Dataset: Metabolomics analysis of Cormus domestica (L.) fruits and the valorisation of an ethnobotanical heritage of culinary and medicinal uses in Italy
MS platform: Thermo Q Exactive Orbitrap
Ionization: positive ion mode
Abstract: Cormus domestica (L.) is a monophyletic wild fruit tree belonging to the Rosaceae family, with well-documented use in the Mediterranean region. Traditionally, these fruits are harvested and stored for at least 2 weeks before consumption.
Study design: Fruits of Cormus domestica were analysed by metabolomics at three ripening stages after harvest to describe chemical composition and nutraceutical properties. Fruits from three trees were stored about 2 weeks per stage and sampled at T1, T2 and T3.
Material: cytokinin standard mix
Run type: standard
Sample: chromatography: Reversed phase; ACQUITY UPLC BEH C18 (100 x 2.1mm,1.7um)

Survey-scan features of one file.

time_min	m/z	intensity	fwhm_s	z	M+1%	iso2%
11.94	281.136	3.6e5	10	-	-	-
11.94	517.370	3.2e5	2	-	-	-
11.94	237.074	2.8e5	6	-	-	-
11.94	149.023	1.7e6	4	-	-	-
11.94	907.771	9.1e5	17	1	65	-
11.94	413.302	3.1e5	2	-	-	-
11.94	337.198	2.8e5	4	-	-	-
11.95	285.167	4.5e5	24	-	-	-
11.95	269.172	3.5e5	5	-	-	-
11.95	510.833	3.4e5	14	-	-	-
11.95	249.109	3.2e5	12	-	-	-
11.95	297.049	3.0e5	4	-	-	-
11.95	372.882	2.8e5	3	-	-	-
11.95	832.821	4.3e5	22	-	-	-
11.96	158.087	3.0e5	14	-	-	-
11.96	381.297	2.8e5	3	-	-	-
11.96	149.023	1.6e6	7	-	-	-
11.96	317.115	4.8e5	53	-	-	-
11.96	104.070	3.3e5	4	-	-	-
11.96	167.068	2.8e5	3	-	-	-
11.97	453.370	6.0e5	1	-	-	-
11.97	219.026	3.8e5	54	-	-	-
11.97	283.151	3.7e5	24	-	-	-
11.97	149.972	3.0e5	5	-	-	-
11.97	553.459	6.0e5	30	-	-	-
11.97	905.756	4.9e5	24	-	-	-
11.97	142.084	3.9e5	25	-	-	-
11.97	217.047	3.8e5	55	-	-	-
11.97	128.070	3.3e5	9	-	-	-
11.97	265.141	2.9e5	3	-	-	-
11.98	225.146	3.8e5	52	-	-	-
11.98	74.097	3.3e5	16	-	-	-
11.98	518.847	2.9e5	9	-	-	-
12.00	325.203	1.1e6	3	2	36	-
12.00	578.442	7.0e5	3	-	-	-
12.00	195.018	4.9e5	43	-	-	-
12.00	620.488	2.8e6	2	1	44	-
12.00	631.351	2.0e6	3	1	38	-
12.00	705.356	1.6e6	3	1	35	-
12.00	959.657	1.4e6	3	1	63	-
